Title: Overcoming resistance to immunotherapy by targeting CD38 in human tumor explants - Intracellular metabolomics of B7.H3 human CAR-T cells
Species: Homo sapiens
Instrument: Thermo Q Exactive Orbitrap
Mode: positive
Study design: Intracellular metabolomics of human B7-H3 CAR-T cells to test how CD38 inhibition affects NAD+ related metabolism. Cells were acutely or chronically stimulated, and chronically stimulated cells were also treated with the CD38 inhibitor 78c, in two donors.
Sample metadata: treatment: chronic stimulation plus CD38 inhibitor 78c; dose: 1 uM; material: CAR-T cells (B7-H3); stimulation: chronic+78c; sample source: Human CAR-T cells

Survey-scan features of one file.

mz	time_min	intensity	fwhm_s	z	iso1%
98.097	5.18	2.8e5	10	-	-
265.104	5.18	2.6e5	38	-	-
239.103	5.18	2.4e5	49	-	-
112.040	5.19	9.4e5	20	-	-
224.103	5.19	5.3e5	55	-	-
228.124	5.19	3.5e5	20	-	-
303.119	5.19	3.2e5	31	-	-
313.151	5.19	3.1e5	94	-	-
235.119	5.19	2.8e5	35	-	-
267.145	5.19	2.6e5	28	-	-
166.050	5.19	2.3e5	31	-	-
123.055	5.23	1.2e6	27	-	-
314.088	5.23	7.0e5	10	-	-
184.061	5.23	4.3e5	57	-	-
240.098	5.23	4.0e5	58	-	-
158.125	5.23	3.4e5	12	-	-
210.115	5.23	2.7e5	7	-	-
159.028	5.25	7.2e5	17	-	-
248.094	5.25	5.3e5	14	-	-
251.038	5.25	5.0e5	51	-	-
158.111	5.25	4.3e5	12	-	-
313.092	5.25	4.2e5	10	-	-
148.056	5.25	3.5e5	16	-	-
158.112	5.25	3.1e5	8	-	-
149.058	5.25	2.8e5	33	-	-
186.089	5.25	2.4e5	13	-	-
185.056	5.27	1.3e6	23	-	-
148.054	5.27	5.0e5	36	-	-
225.087	5.27	2.5e5	46	-	-
238.119	5.27	2.3e5	43	-	-
203.103	5.29	1.3e6	31	-	-
109.076	5.29	6.0e5	24	-	-
437.081	5.29	5.7e5	34	-	-
173.082	5.29	4.6e5	28	-	-
272.129	5.29	3.4e5	8	-	-
243.124	5.29	3.3e5	29	-	-
302.104	5.29	2.4e5	7	-	-
252.034	5.31	1.7e6	53	-	-
247.093	5.31	1.7e6	22	-	-
273.126	5.31	1.2e6	10	-	-
308.118	5.31	9.9e5	34	-	-
173.084	5.31	8.8e5	15	-	-
124.040	5.31	8.3e5	16	-	-
156.085	5.31	8.2e5	16	-	-
335.071	5.31	7.0e5	33	-	-
282.118	5.31	6.7e5	28	-	-
138.055	5.31	6.4e5	24	-	-
224.053	5.31	6.1e5	12	-	-
160.061	5.31	4.9e5	27	-	-
260.151	5.31	3.9e5	21	-	-
272.075	5.31	3.4e5	14	-	-
262.165	5.31	3.1e5	23	-	-
103.039	5.31	2.7e5	52	-	-
173.117	5.31	2.3e5	12	-	-
234.097	5.33	1.1e6	46	-	-
153.066	5.33	9.3e5	15	-	-
173.099	5.33	8.8e5	13	-	-
266.105	5.33	3.0e5	7	-	-
252.108	5.33	3.0e5	48	-	-
89.071	5.35	7.1e5	29	-	-
302.135	5.35	6.6e5	24	-	-
178.098	5.35	5.4e5	31	-	-
173.032	5.35	2.6e5	8	-	-
303.100	5.37	3.2e5	56	-	-
199.089	5.37	3.1e5	16	-	-
177.095	5.37	2.4e5	26	-	-
174.090	5.39	1.3e6	14	-	-
251.070	5.39	7.0e5	13	-	-
408.057	5.39	2.3e5	9	-	-
329.115	5.41	7.8e5	9	1	26
108.068	5.41	7.5e5	13	-	-
230.066	5.41	4.1e5	37	-	-
203.220	5.41	2.4e5	129	-	-
260.077	5.41	2.3e5	17	-	-
86.060	5.43	1.2e6	31	-	-
322.094	5.43	8.4e5	8	-	-
168.069	5.43	7.4e5	62	-	-
173.102	5.43	6.4e5	19	-	-
378.177	5.43	2.7e5	61	-	-
173.033	5.43	2.6e5	8	-	-
198.186	5.43	2.4e5	52	-	-
304.084	5.45	9.5e5	14	-	-
321.082	5.45	5.3e5	29	-	-
253.080	5.45	4.5e5	33	-	-
87.044	5.45	3.0e5	20	-	-
354.082	5.45	2.8e5	31	-	-
98.071	5.47	2.3e6	5	-	-
97.076	5.47	1.4e6	5	-	-
101.071	5.47	1.4e6	7	-	-
126.103	5.47	6.5e5	8	-	-
102.066	5.47	4.9e5	10	-	-
115.087	5.47	4.7e5	9	-	-
139.113	5.47	3.8e5	8	-	-
148.055	5.47	3.0e5	28	-	-
209.092	5.47	2.8e5	17	-	-
233.114	5.47	2.7e5	16	-	-
137.082	5.48	2.3e6	5	-	-
151.098	5.48	1.5e6	8	-	-
123.067	5.48	9.0e5	10	-	-
175.098	5.48	8.2e5	13	-	-
155.093	5.48	7.1e5	10	-	-
194.104	5.48	5.5e5	19	-	-
117.066	5.48	5.4e5	15	-	-
232.119	5.48	5.0e5	9	-	-
161.082	5.48	5.0e5	8	-	-
208.120	5.48	4.8e5	13	-	-
178.109	5.48	4.6e5	13	-	-
142.061	5.48	4.2e5	19	-	-
130.098	5.48	3.2e5	10	-	-
150.067	5.48	3.2e5	8	-	-
116.082	5.48	3.1e5	17	-	-
222.098	5.48	3.1e5	12	-	-
221.104	5.48	3.1e5	27	-	-
103.087	5.48	2.8e5	12	-	-
177.077	5.48	2.8e5	36	-	-
236.114	5.48	2.7e5	9	-	-
183.088	5.48	2.6e5	9	-	-
230.104	5.48	2.3e5	16	-	-
420.151	5.50	5.8e5	20	-	-
91.107	5.50	5.1e5	17	-	-
324.093	5.50	4.8e5	26	-	-
323.088	5.50	3.2e5	42	-	-
304.093	5.50	2.5e5	28	-	-
427.168	5.52	9.5e5	17	1	16
244.119	5.52	3.7e5	24	-	-
289.129	5.52	2.6e5	26	-	-
207.182	5.52	2.5e5	12	-	-
343.114	5.54	6.6e5	37	-	-
180.146	5.54	5.8e5	20	-	-
173.129	5.54	4.6e5	20	-	-
251.135	5.54	3.7e5	14	-	-
132.097	5.56	2.6e5	19	-	-
212.199	5.58	4.1e5	19	-	-
329.048	5.58	2.4e5	31	-	-
212.104	5.60	8.0e5	35	-	-
178.071	5.60	6.5e5	40	-	-
200.165	5.62	3.8e5	27	-	-
281.135	5.64	1.2e6	44	-	-
227.087	5.64	6.8e5	15	-	-
159.077	5.64	6.3e5	19	-	-
329.097	5.64	3.1e5	46	-	-
263.124	5.66	8.0e5	21	-	-
198.113	5.66	3.7e5	56	-	-
192.087	5.66	3.5e5	24	-	-
181.061	5.66	2.3e5	17	-	-
194.093	5.70	7.9e5	24	-	-
220.082	5.70	6.1e5	71	-	-
338.146	5.70	5.0e5	28	-	-
330.119	5.70	3.4e5	20	-	-
147.077	5.70	3.3e5	34	-	-
332.145	5.70	3.1e5	33	-	-
252.098	5.70	2.8e5	29	-	-
154.069	5.70	2.8e5	20	-	-
163.072	5.72	1.4e6	14	-	-
285.108	5.72	1.2e6	19	-	-
307.114	5.72	8.5e5	17	-	-
328.103	5.72	3.8e5	30	-	-
200.056	5.74	2.9e5	73	-	-
190.098	5.76	7.8e5	21	-	-
286.140	5.76	4.8e5	41	-	-
117.066	5.76	3.7e5	7	-	-
137.082	5.78	2.3e6	6	-	-
123.067	5.78	1.1e6	5	-	-
155.093	5.78	7.6e5	6	-	-
220.120	5.78	7.2e5	5	-	-
181.109	5.78	6.9e5	6	-	-
194.104	5.78	6.6e5	4	-	-
169.109	5.78	5.8e5	6	-	-
232.120	5.78	5.5e5	5	-	-
126.103	5.78	5.5e5	6	-	-
162.113	5.78	4.6e5	21	-	-
115.123	5.78	4.2e5	68	-	-
145.061	5.78	4.1e5	21	-	-
123.041	5.78	3.7e5	58	-	-
164.056	5.78	3.0e5	13	-	-
129.105	5.78	2.9e5	8	-	-
121.076	5.78	2.4e5	40	-	-
144.102	5.79	2.1e6	22	1	8
217.119	5.79	1.8e6	15	1	9
275.124	5.79	9.0e5	20	-	-
112.051	5.79	7.6e5	21	-	-
259.093	5.79	6.5e5	43	-	-
226.180	5.79	3.6e5	98	-	-
261.072	5.79	3.1e5	47	-	-
354.103	5.79	3.0e5	44	-	-
162.076	5.85	1.7e6	22	-	-
158.045	5.85	8.2e5	18	-	-
320.109	5.85	3.4e5	13	-	-
116.071	5.85	2.4e5	64	-	-
154.098	5.89	2.2e6	6	-	-
110.071	5.89	2.0e6	7	-	-
151.098	5.89	1.8e6	6	-	-
136.087	5.89	1.7e6	7	-	-
170.093	5.89	1.6e6	5	-	-
122.072	5.89	1.5e6	7	-	-
144.113	5.89	1.5e6	5	-	-
179.093	5.89	1.5e6	7	-	-
193.109	5.89	1.4e6	6	-	-
127.087	5.89	1.3e6	6	-	-
196.108	5.89	1.2e6	47	-	-
115.087	5.89	1.2e6	3	-	-
169.109	5.89	1.1e6	6	-	-
117.066	5.89	1.1e6	5	-	-
155.093	5.89	1.1e6	6	-	-
145.097	5.89	1.1e6	3	-	-
139.098	5.89	1.0e6	6	-	-
130.098	5.89	1.0e6	3	-	-
126.103	5.89	9.9e5	6	-	-
131.082	5.89	9.6e5	6	-	-
168.113	5.89	9.4e5	6	-	-
175.098	5.89	9.3e5	7	-	-
156.077	5.89	9.2e5	6	-	-
194.104	5.89	9.2e5	5	-	-
138.103	5.89	8.8e5	6	-	-
181.109	5.89	8.8e5	7	-	-
125.082	5.89	8.5e5	7	-	-
89.071	5.89	8.4e5	5	-	-
167.093	5.89	8.4e5	7	-	-
141.077	5.89	8.4e5	8	-	-
111.092	5.89	8.2e5	5	-	-
128.082	5.89	8.0e5	6	-	-
150.103	5.89	7.9e5	7	-	-
165.077	5.89	7.2e5	7	-	-
208.120	5.89	7.2e5	11	-	-
205.109	5.89	6.7e5	6	-	-
178.109	5.89	6.6e5	7	-	-
127.062	5.89	6.2e5	14	-	-
197.104	5.89	6.0e5	7	-	-
206.104	5.89	5.8e5	9	-	-
232.094	5.89	5.7e5	16	-	-
177.114	5.89	5.7e5	7	-	-
183.124	5.89	5.6e5	6	-	-
195.125	5.89	5.5e5	24	-	-
166.071	5.89	5.3e5	45	-	-
209.104	5.89	5.0e5	6	-	-
216.124	5.89	5.0e5	10	-	-
161.082	5.89	4.5e5	5	-	-
142.061	5.89	4.4e5	6	-	-
250.130	5.89	4.2e5	6	-	-
158.093	5.89	3.6e5	12	-	-
236.064	5.89	3.1e5	14	-	-
186.124	5.89	3.1e5	33	-	-
219.124	5.89	3.0e5	11	-	-
87.055	5.89	2.9e5	5	-	-
336.093	5.89	2.9e5	48	-	-
264.146	5.89	2.8e5	11	-	-
225.135	5.89	2.8e5	11	-	-
222.098	5.89	2.5e5	16	-	-
239.114	5.89	2.5e5	37	-	-
144.928	5.89	2.4e5	48	-	-
314.135	5.91	8.7e5	29	-	-
160.133	5.91	7.7e5	12	-	-
239.067	5.91	7.4e5	44	-	-
220.120	5.91	7.2e5	11	-	-
370.234	5.91	4.3e5	18	-	-
211.012	5.91	4.0e5	14	-	-
134.118	5.91	3.4e5	29	-	-
130.087	5.91	3.3e5	21	-	-
203.055	5.93	1.3e6	32	-	-
123.067	5.93	1.1e6	7	-	-
190.083	5.93	8.4e5	16	-	-
260.124	5.93	3.8e5	37	-	-
185.045	5.93	3.7e5	29	-	-
150.067	5.93	2.8e5	22	-	-
214.109	5.93	2.6e5	7	-	-
304.151	5.95	1.7e6	15	1	11
199.181	5.95	2.4e5	27	-	-
91.107	5.97	4.8e5	16	-	-
138.122	5.97	3.8e5	19	-	-
132.097	5.97	2.7e5	16	-	-
120.093	5.97	2.5e5	14	-	-
127.073	5.99	8.2e5	16	-	-
118.082	5.99	7.9e5	14	-	-
120.091	5.99	7.4e5	15	-	-
118.080	5.99	5.4e5	6	-	-
118.093	5.99	2.8e5	14	-	-
377.251	6.01	4.7e5	19	-	-
234.918	6.01	3.8e5	65	-	-
278.087	6.03	4.1e5	22	-	-
231.110	6.03	2.5e5	14	-	-
291.070	6.03	2.5e5	20	-	-
187.072	6.05	1.1e6	44	-	-
74.087	6.05	2.5e5	20	-	-
235.165	6.05	2.3e5	7	-	-
269.088	6.07	2.4e5	20	-	-
140.068	6.09	1.6e6	19	-	-
185.165	6.09	6.6e5	22	-	-
118.052	6.09	3.8e5	13	-	-
212.199	6.09	2.6e5	15	-	-
118.073	6.11	2.4e5	12	-	-
277.103	6.13	1.7e6	19	1	13
137.082	6.16	1.7e6	5	-	-
110.072	6.16	1.3e6	6	-	-
122.072	6.16	1.1e6	5	-	-
151.098	6.16	9.9e5	5	-	-
253.080	6.16	9.3e5	44	-	-
149.082	6.16	8.5e5	5	-	-
179.093	6.16	8.0e5	5	-	-
193.109	6.16	7.1e5	5	-	-
123.067	6.16	6.6e5	5	-	-
171.028	6.16	6.5e5	14	-	-
139.098	6.16	6.3e5	6	-	-
138.103	6.16	5.9e5	6	-	-
111.092	6.16	5.9e5	5	-	-
331.114	6.16	5.8e5	18	-	-
181.109	6.16	5.5e5	5	-	-
150.103	6.16	5.3e5	7	-	-
168.113	6.16	5.2e5	7	-	-
126.103	6.16	5.1e5	6	-	-
194.104	6.16	4.3e5	5	-	-
248.150	6.16	4.3e5	15	-	-
180.113	6.16	3.8e5	6	-	-
156.051	6.16	3.5e5	18	-	-
141.077	6.16	3.3e5	8	-	-
153.077	6.16	3.2e5	12	-	-
223.119	6.16	3.1e5	9	-	-
208.119	6.16	3.0e5	8	-	-
209.104	6.16	3.0e5	5	-	-
197.104	6.16	2.7e5	5	-	-
113.035	6.16	2.5e5	27	-	-
189.114	6.16	2.4e5	9	-	-
276.119	6.18	4.1e5	19	-	-
102.066	6.18	3.2e5	15	-	-
90.066	6.20	1.3e6	14	-	-
327.103	6.20	2.4e5	11	-	-
185.056	6.22	8.0e5	33	-	-
239.087	6.22	7.7e5	15	-	-
196.081	6.22	2.4e5	38	-	-
328.121	6.26	1.5e6	12	-	-
217.104	6.26	2.6e5	19	-	-
145.072	6.28	7.4e5	13	-	-
155.075	6.28	6.4e5	19	-	-
245.066	6.28	5.3e5	38	-	-
157.079	6.28	2.6e5	21	-	-
185.065	6.30	1.7e6	14	-	-
137.046	6.30	1.2e6	37	-	-
104.053	6.30	7.3e5	17	-	-
203.112	6.30	2.5e5	10	-	-
316.223	6.30	2.5e5	24	-	-
282.120	6.32	3.6e5	22	-	-
229.099	6.32	3.2e5	15	-	-
214.119	6.34	1.5e6	22	1	10
157.072	6.34	6.3e5	21	-	-
158.077	6.34	4.0e5	16	-	-
111.059	6.34	2.5e5	17	-	-
240.156	6.34	2.4e5	20	-	-
140.045	6.36	1.1e6	20	-	-
157.097	6.36	7.8e5	42	-	-
107.066	6.36	7.6e5	20	-	-
307.077	6.36	4.3e5	16	-	-
204.100	6.36	3.7e5	13	-	-
104.993	6.36	3.4e5	35	-	-
200.036	6.36	2.9e5	15	-	-
312.111	6.36	2.5e5	27	-	-
126.075	6.38	5.9e5	24	-	-
153.114	6.40	5.7e5	21	-	-
217.119	6.44	4.2e5	17	-	-
272.124	6.44	3.7e5	36	-	-
177.114	6.46	5.6e5	17	-	-
218.988	6.46	4.7e5	19	-	-
156.079	6.46	4.3e5	14	-	-
181.029	6.46	3.9e5	30	-	-
330.119	6.46	3.6e5	17	-	-
196.004	6.46	2.8e5	8	-	-
268.999	6.46	2.7e5	33	-	-
243.061	6.47	2.2e6	12	1	11
273.108	6.47	1.0e6	29	1	14
118.123	6.47	9.2e5	13	-	-
87.044	6.47	9.1e5	9	-	-
178.123	6.47	8.6e5	33	-	-
165.051	6.47	7.5e5	26	-	-
208.108	6.47	7.2e5	23	-	-
147.115	6.47	2.5e5	6	-	-
328.160	6.49	8.5e5	7	-	-
103.058	6.49	2.8e5	28	-	-
186.088	6.49	2.6e5	14	-	-
374.119	6.49	2.6e5	23	-	-
239.106	6.51	1.4e6	8	-	-
201.040	6.51	1.1e6	10	-	-
331.064	6.51	8.2e5	9	-	-
164.092	6.51	6.5e5	9	-	-
246.074	6.51	5.3e5	8	-	-
244.129	6.51	3.2e5	17	-	-
183.029	6.51	2.4e5	8	-	-
137.071	6.53	2.1e6	41	-	-
267.060	6.53	6.3e5	14	-	-
243.098	6.53	5.9e5	26	-	-
84.045	6.53	3.7e5	14	-	-
335.107	6.53	2.8e5	17	-	-
164.056	6.53	2.5e5	6	-	-
236.113	6.53	2.4e5	7	-	-
214.082	6.55	2.4e6	7	-	-
289.103	6.55	2.3e6	8	-	-
124.063	6.55	2.1e6	12	-	-
273.072	6.55	1.7e6	7	-	-
262.129	6.55	1.5e6	8	1	11
286.104	6.55	1.3e6	15	-	-
272.088	6.55	9.9e5	8	-	-
323.088	6.55	9.6e5	8	-	-
222.098	6.55	9.1e5	13	-	-
